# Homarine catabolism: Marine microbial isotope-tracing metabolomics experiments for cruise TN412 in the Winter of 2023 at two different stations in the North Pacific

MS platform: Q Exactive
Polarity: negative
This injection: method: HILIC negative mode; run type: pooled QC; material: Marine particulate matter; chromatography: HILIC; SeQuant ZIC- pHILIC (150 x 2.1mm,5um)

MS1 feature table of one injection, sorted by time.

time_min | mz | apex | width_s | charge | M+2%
14.74 | 112.998 | 5.2e4 | 20 | - | -
14.74 | 87.019 | 5.2e4 | 26 | - | -
14.74 | 237.124 | 4.8e4 | 22 | - | -
14.76 | 61.017 | 5.4e5 | 5 | - | -
14.76 | 93.008 | 5.3e5 | 52 | - | -
14.76 | 149.046 | 3.9e5 | 38 | - | -
14.76 | 137.035 | 2.7e5 | 49 | - | -
14.76 | 173.046 | 2.1e5 | 55 | - | -
14.76 | 225.089 | 1.4e5 | 10 | - | -
14.76 | 151.050 | 1.2e5 | 12 | - | -
14.76 | 229.084 | 1.0e5 | 8 | - | -
14.76 | 112.039 | 1.0e5 | 28 | - | -
14.76 | 248.922 | 8.7e4 | 16 | - | -
14.76 | 203.057 | 7.9e4 | 11 | - | -
14.76 | 164.065 | 6.9e4 | 21 | - | -
14.76 | 155.045 | 5.8e4 | 20 | - | -
14.76 | 188.082 | 4.9e4 | 13 | - | -
14.77 | 172.976 | 1.6e5 | 37 | - | -
14.77 | 191.057 | 1.2e5 | 32 | - | -
14.77 | 112.050 | 8.0e4 | 28 | - | -
14.77 | 165.041 | 8.0e4 | 51 | - | -
14.77 | 122.054 | 6.0e4 | 42 | - | -
14.79 | 73.016 | 1.9e5 | 16 | - | -
14.80 | 148.961 | 1.8e5 | 34 | - | -
14.82 | 139.061 | 5.8e4 | 18 | - | -
14.82 | 136.014 | 5.5e4 | 32 | - | -
14.83 | 76.987 | 5.7e5 | 13 | - | -
14.83 | 97.040 | 4.2e5 | 36 | - | -
14.83 | 89.013 | 3.3e5 | 42 | - | -
14.83 | 198.078 | 3.1e5 | 8 | - | -
14.83 | 96.056 | 3.0e5 | 54 | - | -
14.83 | 172.062 | 2.9e5 | 56 | - | -
14.83 | 216.089 | 2.4e5 | 8 | - | -
14.83 | 190.073 | 2.1e5 | 55 | - | -
14.83 | 184.062 | 2.0e5 | 8 | - | -
14.83 | 119.060 | 2.0e5 | 42 | - | -
14.83 | 120.019 | 1.9e5 | 52 | - | -
14.83 | 165.077 | 1.9e5 | 31 | - | -
14.83 | 115.029 | 1.8e5 | 27 | - | -
14.83 | 76.003 | 1.8e5 | 42 | - | -
14.83 | 200.094 | 1.6e5 | 19 | - | -
14.83 | 158.046 | 1.6e5 | 35 | - | -
14.83 | 135.067 | 1.5e5 | 7 | - | -
14.83 | 142.040 | 1.5e5 | 6 | - | -
14.83 | 183.067 | 1.3e5 | 38 | - | -
14.83 | 228.089 | 1.3e5 | 41 | - | -
14.83 | 213.089 | 1.3e5 | 46 | - | -
14.83 | 200.057 | 1.2e5 | 6 | - | -
14.83 | 143.035 | 1.1e5 | 29 | - | -
14.83 | 158.071 | 1.1e5 | 51 | - | -
14.83 | 239.105 | 8.8e4 | 17 | - | -
14.83 | 116.034 | 8.7e4 | 10 | - | -
14.83 | 96.044 | 8.7e4 | 6 | - | -
14.83 | 242.105 | 8.1e4 | 39 | - | -
14.83 | 125.071 | 7.3e4 | 6 | - | -
14.83 | 160.070 | 6.9e4 | 34 | - | -
14.83 | 168.041 | 5.8e4 | 18 | - | -
14.83 | 127.014 | 5.5e4 | 19 | - | -
14.83 | 142.962 | 5.4e4 | 11 | - | -
14.83 | 126.019 | 5.4e4 | 6 | - | -
14.83 | 220.084 | 5.0e4 | 50 | - | -
14.83 | 96.019 | 4.8e4 | 14 | - | -
14.85 | 124.051 | 5.5e5 | 11 | - | -
14.85 | 134.071 | 2.6e5 | 42 | - | -
14.85 | 152.046 | 2.4e5 | 6 | - | -
14.85 | 140.046 | 1.9e5 | 37 | - | -
14.85 | 113.034 | 1.9e5 | 30 | - | -
14.85 | 98.035 | 1.9e5 | 6 | - | -
14.85 | 139.050 | 1.8e5 | 49 | - | -
14.85 | 210.078 | 1.7e5 | 5 | - | -
14.85 | 137.046 | 1.3e5 | 9 | - | -
14.85 | 100.039 | 1.3e5 | 37 | - | -
14.85 | 205.073 | 1.2e5 | 17 | - | -
14.85 | 196.062 | 1.1e5 | 42 | - | -
14.85 | 110.024 | 1.1e5 | 17 | - | -
14.85 | 94.040 | 1.0e5 | 6 | - | -
14.85 | 135.019 | 1.0e5 | 34 | - | -
14.85 | 177.041 | 9.3e4 | 17 | - | -
14.85 | 205.159 | 8.7e4 | 52 | - | -
14.85 | 97.003 | 8.4e4 | 36 | - | -
14.85 | 85.040 | 7.6e4 | 39 | - | -
14.85 | 141.066 | 7.5e4 | 35 | - | -
14.85 | 178.073 | 6.5e4 | 27 | - | -
14.85 | 96.032 | 5.9e4 | 5 | - | -
14.85 | 168.077 | 5.9e4 | 28 | - | -
14.85 | 149.082 | 5.6e4 | 32 | - | -
14.90 | 200.986 | 1.8e5 | 5 | - | -
14.90 | 176.932 | 1.5e5 | 4 | - | -
14.90 | 158.934 | 1.0e5 | 4 | - | -
14.97 | 412.832 | 5.0e5 | 12 | - | -
14.97 | 332.837 | 5.0e5 | 6 | - | -
15.00 | 61.017 | 3.5e5 | 8 | - | -
15.02 | 81.952 | 5.5e5 | 14 | - | -
15.02 | 100.959 | 5.4e5 | 12 | - | -
15.02 | 97.030 | 3.6e5 | 13 | - | -
15.03 | 96.870 | 4.3e5 | 13 | - | -
15.03 | 97.047 | 4.1e5 | 11 | - | -
15.05 | 95.951 | 4.5e5 | 19 | - | -
15.05 | 61.115 | 2.7e5 | 18 | - | -
15.06 | 96.889 | 3.2e5 | 19 | - | -
15.08 | 174.937 | 4.9e5 | 24 | - | -
15.08 | 218.905 | 4.8e5 | 22 | - | -
15.08 | 93.033 | 4.0e5 | 23 | - | -
15.09 | 137.940 | 4.5e5 | 30 | - | -
15.09 | 87.044 | 4.4e5 | 217 | - | -
15.09 | 434.814 | 3.7e5 | 21 | - | -
15.09 | 218.893 | 3.5e5 | 19 | - | -
15.09 | 97.040 | 3.1e5 | 11 | - | -
15.11 | 213.073 | 3.1e5 | 10 | - | -
15.14 | 86.024 | 5.6e5 | 53 | - | -
15.14 | 74.024 | 4.4e5 | 9 | - | -
15.14 | 75.008 | 4.3e5 | 15 | - | -
15.15 | 73.028 | 3.5e5 | 58 | - | -
15.17 | 226.926 | 2.0e5 | 9 | - | -
15.22 | 124.051 | 4.2e5 | 8 | - | -
15.22 | 115.075 | 4.1e5 | 140 | - | -
15.25 | 76.969 | 2.2e5 | 29 | - | -
15.26 | 61.017 | 5.5e5 | 6 | - | -
15.26 | 157.123 | 1.5e5 | 11 | - | -
15.28 | 101.060 | 2.3e5 | 29 | - | -
15.30 | 117.091 | 1.7e5 | 10 | - | -
15.31 | 90.009 | 4.4e5 | 8 | - | -
15.31 | 147.067 | 3.6e5 | 17 | - | -
15.31 | 133.040 | 2.7e5 | 3 | - | -
15.31 | 91.021 | 2.5e5 | 68 | - | -
15.31 | 119.060 | 2.0e5 | 6 | - | -
15.31 | 139.050 | 1.4e5 | 13 | - | -
15.31 | 158.035 | 9.4e4 | 12 | - | -
15.33 | 103.998 | 4.5e5 | 14 | - | -
15.36 | 129.091 | 1.2e5 | 13 | - | -
15.36 | 61.036 | 8.9e4 | 12 | - | -
15.38 | 152.046 | 1.5e5 | 11 | - | -
15.38 | 96.713 | 1.0e5 | 5 | - | -
15.38 | 61.027 | 1.0e5 | 11 | - | -
15.38 | 158.934 | 8.7e4 | 26 | - | -
15.38 | 120.937 | 8.2e4 | 10 | - | -
15.39 | 249.970 | 9.7e4 | 11 | - | -
15.39 | 336.847 | 8.1e4 | 13 | - | -
15.41 | 226.924 | 6.5e4 | 7 | - | -
15.42 | 61.037 | 6.3e4 | 10 | - | -
15.44 | 61.001 | 3.6e5 | 10 | - | -
15.44 | 196.885 | 1.0e5 | 8 | - | -
15.44 | 84.044 | 7.7e4 | 8 | - | -
15.46 | 61.017 | 4.2e5 | 6 | - | -
15.46 | 238.879 | 1.2e5 | 13 | - | -
15.46 | 154.965 | 1.1e5 | 8 | - | -
15.46 | 98.966 | 8.3e4 | 18 | - | -
15.46 | 71.013 | 6.7e4 | 4 | - | -
15.46 | 191.019 | 5.9e4 | 8 | - | -
15.47 | 176.932 | 1.4e5 | 35 | - | -
15.47 | 73.016 | 5.7e4 | 12 | - | -
15.56 | 278.871 | 5.5e4 | 19 | - | -
15.58 | 128.967 | 1.2e5 | 15 | - | -
15.60 | 120.019 | 1.0e5 | 26 | - | -
15.61 | 148.112 | 5.4e4 | 15 | - | -
15.66 | 112.998 | 4.8e4 | 23 | - | -
15.68 | 108.032 | 5.1e4 | 31 | - | -
15.71 | 194.930 | 5.6e4 | 22 | - | -
15.72 | 101.023 | 4.9e4 | 31 | - | -
15.74 | 61.017 | 2.5e5 | 14 | - | -
15.74 | 94.040 | 9.9e4 | 14 | - | -
15.74 | 230.105 | 8.7e4 | 18 | - | -
15.74 | 61.003 | 8.3e4 | 5 | - | -
15.74 | 123.030 | 6.4e4 | 43 | - | -
15.74 | 242.904 | 5.9e4 | 35 | - | -
15.74 | 167.057 | 5.0e4 | 38 | - | -
15.74 | 160.070 | 4.9e4 | 31 | - | -
15.76 | 211.073 | 5.8e4 | 39 | - | -
15.76 | 170.046 | 4.9e4 | 50 | - | -
15.79 | 176.082 | 7.4e4 | 23 | - | -
15.79 | 178.073 | 4.7e4 | 27 | - | -
15.80 | 117.020 | 1.1e5 | 16 | - | -
15.82 | 90.009 | 5.4e5 | 41 | - | -
15.82 | 120.019 | 1.3e5 | 29 | - | -
15.82 | 213.089 | 1.2e5 | 11 | - | -
15.82 | 117.045 | 9.6e4 | 23 | - | -
15.82 | 147.055 | 8.8e4 | 13 | - | -
15.82 | 199.062 | 8.4e4 | 20 | - | -
15.82 | 148.062 | 8.4e4 | 27 | - | -
15.82 | 215.093 | 6.3e4 | 10 | - | -
15.82 | 163.070 | 5.7e4 | 15 | - | -
15.82 | 182.047 | 5.5e4 | 14 | - | -
15.82 | 230.068 | 5.3e4 | 13 | - | -
15.84 | 171.067 | 5.1e5 | 45 | 1 | -
15.84 | 186.078 | 2.8e5 | 53 | - | -
15.84 | 146.071 | 2.1e5 | 51 | - | -
15.84 | 190.073 | 1.6e5 | 31 | - | -
15.84 | 201.078 | 1.3e5 | 25 | - | -
15.84 | 165.077 | 1.2e5 | 28 | - | -
15.84 | 185.083 | 1.1e5 | 32 | - | -
15.84 | 203.093 | 8.7e4 | 29 | - | -
15.84 | 61.027 | 6.4e4 | 26 | - | -
15.84 | 201.089 | 5.8e4 | 14 | - | -
15.84 | 153.030 | 5.3e4 | 19 | - | -
15.84 | 168.077 | 5.3e4 | 23 | - | -
15.84 | 229.084 | 5.2e4 | 17 | - | -
15.84 | 224.094 | 4.8e4 | 27 | - | -
15.85 | 198.078 | 1.8e5 | 50 | - | -
15.85 | 160.062 | 1.1e5 | 40 | - | -
15.85 | 204.089 | 1.0e5 | 25 | - | -
15.85 | 174.078 | 1.0e5 | 22 | - | -
15.85 | 255.100 | 5.5e4 | 23 | - | -
15.85 | 119.048 | 5.4e4 | 33 | - | -
15.85 | 112.051 | 5.4e4 | 18 | - | -
15.85 | 232.084 | 5.2e4 | 50 | - | -
15.85 | 137.071 | 4.7e4 | 33 | - | -
15.87 | 159.067 | 4.3e5 | 36 | - | -
15.87 | 86.024 | 3.5e5 | 81 | - | -
15.87 | 138.066 | 2.7e5 | 51 | - | -
15.87 | 119.024 | 2.5e5 | 49 | - | -
15.87 | 144.056 | 2.5e5 | 36 | - | -
15.87 | 96.056 | 1.9e5 | 49 | - | -
15.87 | 113.034 | 1.5e5 | 50 | - | -
15.87 | 84.019 | 1.5e5 | 18 | - | -
15.87 | 161.082 | 1.4e5 | 39 | - | -
15.87 | 117.020 | 1.4e5 | 6 | - | -
15.87 | 156.056 | 1.3e5 | 36 | - | -
15.87 | 98.035 | 1.2e5 | 37 | - | -
15.87 | 174.067 | 1.2e5 | 38 | - | -
15.87 | 146.054 | 9.2e4 | 21 | - | -
15.87 | 205.073 | 8.7e4 | 28 | - | -
15.87 | 200.057 | 8.4e4 | 13 | - | -
15.87 | 158.072 | 7.4e4 | 34 | - | -
15.87 | 239.105 | 6.5e4 | 20 | - | -
15.87 | 141.030 | 6.2e4 | 11 | - | -
15.87 | 164.057 | 6.0e4 | 13 | - | -
15.87 | 149.035 | 5.9e4 | 32 | - | -
15.87 | 93.028 | 5.4e4 | 24 | - | -
15.87 | 128.034 | 4.8e4 | 39 | - | -
15.88 | 134.035 | 5.7e5 | 51 | - | -
15.88 | 216.089 | 1.6e5 | 27 | - | -
15.88 | 184.062 | 1.3e5 | 44 | - | -
15.88 | 210.078 | 1.2e5 | 24 | - | -
15.88 | 164.082 | 1.1e5 | 31 | - | -
15.88 | 196.062 | 8.4e4 | 53 | - | -
15.88 | 137.054 | 8.4e4 | 6 | - | -
15.88 | 85.003 | 6.6e4 | 20 | - | -
15.88 | 125.071 | 6.2e4 | 66 | - | -
15.88 | 199.073 | 6.2e4 | 47 | - | -
15.88 | 131.043 | 6.1e4 | 41 | - | -
15.88 | 162.030 | 5.9e4 | 79 | - | -
15.88 | 190.062 | 5.7e4 | 9 | - | -
15.88 | 220.084 | 5.4e4 | 20 | - | -
15.90 | 175.024 | 1.2e5 | 11 | - | -
15.90 | 142.040 | 1.0e5 | 24 | - | -
15.90 | 118.004 | 5.2e4 | 11 | - | -
15.92 | 213.074 | 1.3e5 | 9 | - | -
15.92 | 61.036 | 7.2e4 | 10 | - | -
15.92 | 172.051 | 6.4e4 | 31 | - | -
15.92 | 61.004 | 5.5e4 | 15 | - | -
15.93 | 115.050 | 4.7e4 | 57 | - | -
15.96 | 165.041 | 5.9e4 | 20 | - | -
15.98 | 95.024 | 5.1e5 | 36 | - | -
15.98 | 61.001 | 3.2e5 | 10 | - | -
15.98 | 134.071 | 1.9e5 | 38 | - | -
15.98 | 104.024 | 1.4e5 | 11 | - | -
15.98 | 137.046 | 1.1e5 | 24 | - | -
15.98 | 110.024 | 8.9e4 | 37 | - | -
15.98 | 126.030 | 7.1e4 | 26 | - | -
15.98 | 115.014 | 6.9e4 | 10 | - | -
15.98 | 207.088 | 6.1e4 | 21 | - | -
15.98 | 96.044 | 5.8e4 | 29 | - | -
15.98 | 237.089 | 5.8e4 | 46 | - | -
15.98 | 71.013 | 5.8e4 | 33 | - | -
15.98 | 203.057 | 5.5e4 | 27 | - | -
15.98 | 66.017 | 4.9e4 | 31 | - | -
15.99 | 107.043 | 4.9e5 | 49 | 1 | -
15.99 | 76.003 | 1.3e5 | 11 | - | -
15.99 | 73.016 | 1.2e5 | 9 | - | -
15.99 | 84.027 | 9.0e4 | 32 | - | -
15.99 | 180.077 | 7.4e4 | 11 | - | -
15.99 | 97.003 | 5.4e4 | 39 | - | -
16.01 | 80.011 | 8.1e4 | 66 | - | -
16.01 | 241.084 | 7.3e4 | 11 | - | -
16.01 | 226.073 | 6.0e4 | 30 | - | -
16.01 | 242.105 | 5.3e4 | 35 | - | -
16.01 | 217.073 | 5.3e4 | 32 | - | -
16.01 | 93.019 | 4.9e4 | 9 | - | -
16.01 | 149.082 | 4.7e4 | 27 | - | -
16.06 | 76.987 | 3.7e5 | 4 | - | -
16.06 | 147.030 | 1.3e5 | 12 | - | -
16.06 | 61.998 | 1.1e5 | 479 | - | -
16.06 | 80.916 | 8.3e4 | 26 | - | -
16.06 | 155.035 | 6.8e4 | 30 | - | -
16.06 | 218.105 | 5.6e4 | 31 | - | -
16.06 | 146.046 | 5.3e4 | 25 | - | -
16.07 | 117.020 | 1.0e5 | 8 | - | -
16.09 | 140.965 | 2.5e5 | 110 | - | -
16.09 | 72.992 | 6.7e4 | 24 | - | -
16.10 | 130.040 | 4.5e5 | 4 | - | -
16.10 | 61.004 | 5.6e4 | 9 | - | -
16.12 | 93.008 | 4.5e5 | 50 | - | -
16.12 | 61.017 | 1.9e5 | 12 | - | -
16.12 | 143.035 | 9.8e4 | 11 | - | -
16.14 | 121.028 | 1.0e5 | 66 | - | -
16.14 | 61.036 | 6.5e4 | 20 | - | -
16.14 | 61.027 | 6.0e4 | 22 | - | -
16.14 | 137.071 | 5.8e4 | 11 | - | -
16.14 | 78.918 | 5.6e4 | 27 | - | -
16.14 | 162.959 | 4.8e4 | 61 | - | -
16.20 | 265.910 | 5.2e4 | 6 | - | -
16.23 | 122.966 | 6.9e4 | 120 | - | -
16.25 | 95.024 | 4.3e5 | 6 | - | -
16.26 | 76.987 | 3.1e5 | 6 | - | -
16.26 | 240.871 | 8.8e4 | 15 | - | -
16.26 | 177.041 | 6.3e4 | 15 | - | -
16.26 | 241.084 | 5.6e4 | 11 | - | -
16.26 | 116.034 | 5.5e4 | 8 | - | -
16.28 | 94.003 | 9.8e4 | 14 | - | -
16.28 | 138.019 | 6.3e4 | 67 | - | -
16.28 | 234.872 | 5.9e4 | 15 | - | -
16.28 | 88.003 | 5.0e4 | 53 | - | -
16.29 | 61.017 | 5.3e5 | 8 | - | -
16.29 | 210.059 | 9.4e4 | 13 | - | -
16.29 | 238.870 | 6.5e4 | 16 | - | -
16.29 | 93.018 | 5.2e4 | 9 | - | -
16.29 | 218.104 | 4.8e4 | 12 | - | -
16.31 | 112.998 | 5.9e4 | 29 | - | -
16.33 | 237.871 | 4.9e4 | 16 | - | -
16.37 | 256.911 | 5.1e4 | 16 | - | -
16.41 | 100.984 | 2.1e5 | 226 | - | -
16.41 | 322.919 | 4.9e4 | 44 | - | -
16.44 | 61.001 | 3.0e5 | 6 | - | -
16.44 | 141.029 | 5.1e4 | 16 | - | -
16.48 | 122.054 | 5.2e4 | 21 | - | -
16.52 | 61.027 | 6.4e4 | 6 | - | -
16.52 | 172.051 | 5.8e4 | 4 | - | -
16.53 | 98.966 | 4.8e4 | 16 | - | -
16.55 | 265.910 | 6.7e4 | 19 | - | -
16.56 | 173.977 | 4.7e4 | 55 | - | -
16.58 | 61.036 | 5.2e4 | 9 | - | -
16.59 | 191.975 | 5.0e4 | 25 | - | -
16.66 | 95.024 | 4.2e5 | 29 | - | -
16.66 | 61.017 | 3.6e5 | 12 | - | -
16.66 | 137.071 | 6.1e4 | 5 | - | -
16.66 | 185.046 | 5.8e4 | 35 | - | -
16.66 | 96.044 | 4.8e4 | 24 | - | -
16.66 | 212.236 | 4.7e4 | 12 | - | -
16.66 | 96.019 | 4.7e4 | 13 | - | -
16.67 | 166.054 | 1.6e5 | 178 | - | -
16.69 | 93.028 | 6.0e4 | 8 | - | -
16.69 | 253.903 | 5.7e4 | 13 | - | -
16.69 | 192.972 | 5.5e4 | 31 | - | -
16.69 | 96.976 | 5.1e4 | 75 | - | -
16.70 | 283.264 | 9.4e4 | 12 | - | -
16.70 | 61.027 | 7.5e4 | 23 | - | -
16.70 | 256.947 | 6.7e4 | 33 | - | -
16.70 | 249.970 | 5.6e4 | 91 | - | -
16.72 | 91.021 | 2.0e5 | 74 | - | -
16.72 | 242.105 | 6.4e4 | 52 | - | -
16.72 | 134.894 | 5.7e4 | 28 | - | -
16.72 | 182.047 | 5.4e4 | 16 | - | -
16.72 | 146.046 | 5.3e4 | 39 | - | -
16.72 | 142.962 | 5.1e4 | 159 | - | -
16.72 | 128.034 | 4.9e4 | 53 | - | -
16.74 | 76.990 | 3.1e5 | 134 | - | -
16.74 | 162.959 | 5.6e4 | 11 | - | -
16.75 | 246.930 | 8.3e4 | 53 | - | -
16.75 | 115.050 | 5.6e4 | 17 | - | -
16.77 | 107.037 | 6.8e4 | 5 | - | -
16.80 | 76.987 | 2.8e5 | 5 | - | -
16.81 | 61.036 | 7.3e4 | 21 | - | -
16.83 | 158.054 | 4.9e4 | 14 | - | -
16.83 | 131.043 | 4.8e4 | 33 | - | -
16.89 | 211.912 | 7.1e4 | 7 | - | -
16.91 | 194.905 | 1.1e5 | 53 | - | -
16.91 | 98.966 | 6.3e4 | 101 | - | -
16.92 | 61.017 | 2.7e5 | 6 | - | -
16.92 | 190.062 | 5.3e4 | 13 | - | -
16.98 | 117.928 | 1.2e5 | 42 | - | -
17.02 | 61.027 | 7.4e4 | 7 | - | -
17.03 | 168.041 | 4.8e4 | 31 | - | -
17.05 | 203.928 | 4.8e4 | 13 | - | -
17.11 | 122.035 | 5.1e5 | 16 | - | -
17.11 | 72.992 | 6.5e4 | 7 | - | -
17.14 | 211.912 | 6.3e4 | 15 | - | -
17.15 | 61.017 | 3.3e5 | 7 | - | -
17.19 | 61.001 | 2.3e5 | 11 | - | -
17.19 | 61.036 | 6.4e4 | 12 | - | -
17.20 | 99.925 | 6.3e4 | 21 | - | -
17.22 | 117.928 | 1.3e5 | 20 | - | -
17.25 | 117.020 | 9.6e4 | 21 | - | -
17.26 | 265.910 | 6.0e4 | 14 | - | -
17.28 | 61.017 | 5.7e5 | 14 | - | -
17.29 | 76.987 | 3.5e5 | 11 | - | -
17.29 | 137.071 | 5.0e4 | 24 | - | -
17.29 | 212.236 | 4.9e4 | 7 | - | -
17.29 | 85.003 | 4.8e4 | 22 | - | -
17.31 | 134.035 | 5.4e5 | 49 | 1 | -
17.31 | 61.017 | 3.4e5 | 6 | - | -
17.31 | 61.027 | 6.9e4 | 22 | - | -
17.31 | 123.030 | 6.0e4 | 11 | - | -
17.31 | 141.066 | 5.6e4 | 82 | - | -
17.31 | 211.073 | 5.5e4 | 31 | - | -
17.31 | 132.039 | 4.9e4 | 58 | - | -
17.31 | 112.051 | 4.8e4 | 33 | - | -
17.33 | 176.082 | 8.4e4 | 6 | - | -
17.33 | 232.084 | 4.8e4 | 70 | - | -
17.33 | 131.060 | 4.7e4 | 21 | - | -
17.34 | 146.046 | 5.6e4 | 20 | - | -
